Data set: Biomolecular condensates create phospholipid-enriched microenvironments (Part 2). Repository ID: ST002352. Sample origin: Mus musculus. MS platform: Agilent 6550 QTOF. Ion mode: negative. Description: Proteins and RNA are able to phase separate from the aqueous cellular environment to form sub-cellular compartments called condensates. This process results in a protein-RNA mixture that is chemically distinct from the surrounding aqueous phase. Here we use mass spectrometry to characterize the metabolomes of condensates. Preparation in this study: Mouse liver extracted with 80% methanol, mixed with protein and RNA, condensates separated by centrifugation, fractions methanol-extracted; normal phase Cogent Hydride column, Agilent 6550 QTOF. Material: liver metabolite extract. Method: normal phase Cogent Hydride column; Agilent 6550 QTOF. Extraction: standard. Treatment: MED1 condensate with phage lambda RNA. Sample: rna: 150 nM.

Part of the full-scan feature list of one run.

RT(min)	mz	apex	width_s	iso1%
0.64	257.036	2.2e4	14	-
0.64	357.006	2.2e4	14	-
0.66	89.025	3.5e4	13	-
0.66	352.005	3.2e4	13	-
0.66	433.011	3.0e4	15	-
0.66	146.988	2.6e4	15	-
0.66	473.012	2.4e4	15	-
0.66	523.011	2.2e4	10	-
0.67	330.002	2.6e4	14	-
0.67	60.017	2.3e4	14	-
0.67	160.937	2.2e4	9	-
0.67	281.997	2.1e4	9	-
0.67	399.010	2.1e4	10	-
0.67	323.005	1.8e4	9	-
0.69	159.066	4.8e4	14	-
0.69	269.249	4.3e4	15	-
0.69	213.186	3.7e4	12	-
0.69	176.999	3.3e4	16	-
0.69	448.999	2.8e4	12	-
0.69	441.004	2.7e4	12	-
0.69	215.067	2.5e4	12	-
0.69	549.560	2.3e4	9	-
0.69	202.998	2.3e4	10	-
0.69	339.009	2.2e4	14	-
0.69	135.971	2.1e4	9	-
0.69	397.002	1.9e4	10	-
0.69	273.891	1.8e4	8	-
0.69	115.040	1.7e4	8	-
0.70	326.991	5.0e4	18	-
0.70	170.991	3.8e4	25	-
0.70	331.037	3.7e4	14	-
0.70	373.009	3.3e4	13	-
0.70	311.295	3.2e4	12	-
0.70	302.997	3.2e4	12	-
0.70	393.011	3.1e4	15	-
0.70	508.049	2.9e4	11	-
0.70	238.980	2.8e4	11	-
0.70	196.905	2.6e4	12	-
0.70	171.103	2.4e4	9	-
0.70	157.088	2.0e4	8	-
0.70	270.004	1.7e4	8	-
0.72	180.990	4.3e4	21	-
0.72	99.009	4.0e4	13	-
0.72	242.988	3.9e4	16	-
0.72	187.073	3.3e4	12	-
0.72	391.093	3.2e4	12	-
0.72	369.005	3.0e4	12	-
0.72	409.405	2.6e4	10	-
0.72	132.954	2.4e4	10	-
0.72	129.056	2.3e4	11	-
0.72	188.000	2.3e4	10	-
0.72	302.007	2.2e4	10	-
0.72	182.989	2.0e4	9	-
0.72	419.012	2.0e4	10	-
0.72	537.016	2.0e4	8	-
0.72	563.576	1.9e4	8	-
0.72	549.016	1.8e4	9	-
0.72	101.061	1.5e4	5	-
0.72	619.020	1.5e4	8	-
0.72	198.955	1.5e4	4	-
0.72	414.016	1.4e4	4	-
0.74	192.991	5.2e4	18	-
0.74	295.890	4.9e4	13	-
0.74	227.202	4.4e4	13	-
0.74	218.079	4.2e4	12	-
0.74	297.280	3.8e4	12	-
0.74	325.311	3.5e4	12	-
0.74	92.996	3.5e4	16	-
0.74	367.002	3.4e4	15	-
0.74	285.002	2.9e4	15	-
0.74	236.921	2.8e4	11	-
0.74	389.011	2.7e4	12	-
0.74	381.374	2.7e4	10	-
0.74	423.008	2.6e4	12	-
0.74	437.436	2.5e4	9	-
0.74	367.358	2.5e4	9	-
0.74	465.467	2.5e4	10	-
0.74	463.187	2.5e4	10	-
0.74	521.529	2.3e4	10	-
0.74	190.998	2.3e4	14	-
0.74	371.002	2.2e4	10	-
0.74	289.001	2.2e4	10	-
0.74	320.997	2.1e4	10	-
0.74	264.999	1.9e4	8	-
0.74	541.007	1.9e4	8	-
0.74	396.003	1.7e4	6	-
0.74	248.020	1.7e4	6	-
0.74	416.018	1.6e4	6	-
0.74	508.556	1.6e4	5	-
0.74	256.997	1.6e4	5	-
0.74	627.021	1.5e4	4	-
0.75	220.989	5.2e4	20	-
0.75	276.993	5.1e4	19	-
0.75	88.004	5.0e4	15	-
0.75	185.155	4.2e4	14	-
0.75	309.000	4.2e4	17	-
0.75	199.171	3.9e4	13	-
0.75	259.002	3.6e4	16	-
0.75	129.092	3.5e4	12	-
0.75	270.990	3.4e4	15	-
0.75	490.802	3.1e4	10	-
0.75	474.842	2.8e4	8	-
0.75	339.327	2.8e4	11	-
0.75	259.921	2.5e4	10	-
0.75	479.484	2.4e4	9	-
0.75	385.004	2.4e4	10	-
0.75	423.420	2.3e4	9	-
0.75	115.076	2.3e4	11	-
0.75	491.007	2.2e4	11	-
0.75	307.000	2.2e4	10	-
0.75	431.007	2.0e4	10	-
0.75	296.888	2.0e4	8	-
0.75	437.009	1.9e4	10	-
0.75	577.592	1.9e4	8	-
0.75	483.014	1.8e4	8	-
0.75	513.016	1.8e4	8	-
0.75	669.033	1.8e4	8	-
0.75	535.012	1.7e4	8	-
0.75	103.004	1.7e4	6	-
0.75	591.015	1.6e4	6	-
0.77	157.124	5.2e4	14	-
0.77	34.968	4.8e4	14	-
0.77	230.989	4.4e4	16	-
0.77	208.935	4.3e4	11	-
0.77	241.217	4.3e4	13	-
0.77	379.252	4.3e4	13	-
0.77	396.865	4.2e4	10	-
0.77	351.048	3.8e4	12	-
0.77	273.073	3.7e4	12	-
0.77	408.997	3.4e4	15	-
0.77	118.928	3.3e4	15	-
0.77	257.925	3.2e4	11	-
0.77	276.932	3.0e4	11	-
0.77	142.995	3.0e4	15	-
0.77	353.343	2.9e4	11	-
0.77	363.004	2.6e4	9	-
0.77	131.035	2.6e4	10	-
0.77	493.499	2.5e4	10	-
0.77	127.002	2.5e4	14	-
0.77	247.094	2.5e4	11	-
0.77	395.389	2.5e4	9	-
0.77	459.001	2.5e4	12	-
0.77	332.006	2.3e4	5	-
0.77	505.011	2.3e4	11	-
0.77	36.965	2.3e4	10	-
0.77	451.452	2.2e4	9	-
0.77	535.544	2.2e4	9	-
0.77	517.014	2.2e4	9	-
0.77	237.000	2.1e4	10	-
0.77	247.940	2.0e4	9	-
0.77	350.914	2.0e4	7	-
0.77	387.007	2.0e4	9	-
0.77	415.007	1.9e4	9	-
0.77	451.009	1.9e4	8	-
0.77	158.106	1.9e4	8	-
0.77	565.018	1.9e4	9	-
0.77	262.998	1.9e4	8	-
0.77	255.197	1.8e4	7	-
0.77	469.008	1.8e4	9	-
0.77	421.008	1.8e4	7	-
0.77	573.014	1.8e4	8	-
0.77	479.013	1.8e4	7	-
0.77	461.014	1.8e4	8	-
0.77	527.007	1.8e4	7	-
0.77	493.015	1.8e4	7	-
0.77	414.876	1.7e4	5	-
0.77	533.016	1.7e4	8	-
0.77	521.014	1.7e4	6	-
0.77	547.016	1.7e4	7	-
0.77	402.010	1.6e4	6	-
0.77	591.607	1.6e4	7	-
0.77	553.016	1.6e4	6	-
0.77	366.016	1.6e4	5	-
0.77	571.019	1.5e4	4	-
0.77	508.812	1.5e4	5	-
0.77	577.018	1.5e4	5	-
0.77	227.165	1.5e4	6	-
0.77	358.011	1.4e4	6	-
0.79	412.825	4.9e4	12	-
0.79	143.108	4.7e4	13	-
0.79	361.996	4.5e4	14	-
0.79	294.983	4.5e4	16	-
0.79	359.000	3.6e4	15	-
0.79	503.008	2.9e4	11	-
0.79	417.010	2.6e4	12	-
0.79	369.060	2.5e4	9	-
0.79	319.000	2.2e4	7	-
0.79	426.998	2.2e4	14	-
0.79	435.008	2.2e4	11	-
0.79	499.012	2.1e4	9	-
0.79	481.013	2.1e4	8	-
0.79	269.212	2.0e4	8	-
0.79	587.017	2.0e4	9	-
0.79	401.009	2.0e4	10	-
0.79	381.006	1.9e4	9	-
0.79	314.067	1.9e4	9	-
0.79	453.007	1.8e4	9	-
0.79	447.014	1.8e4	7	-
0.79	434.014	1.8e4	9	-
0.79	581.011	1.8e4	8	-
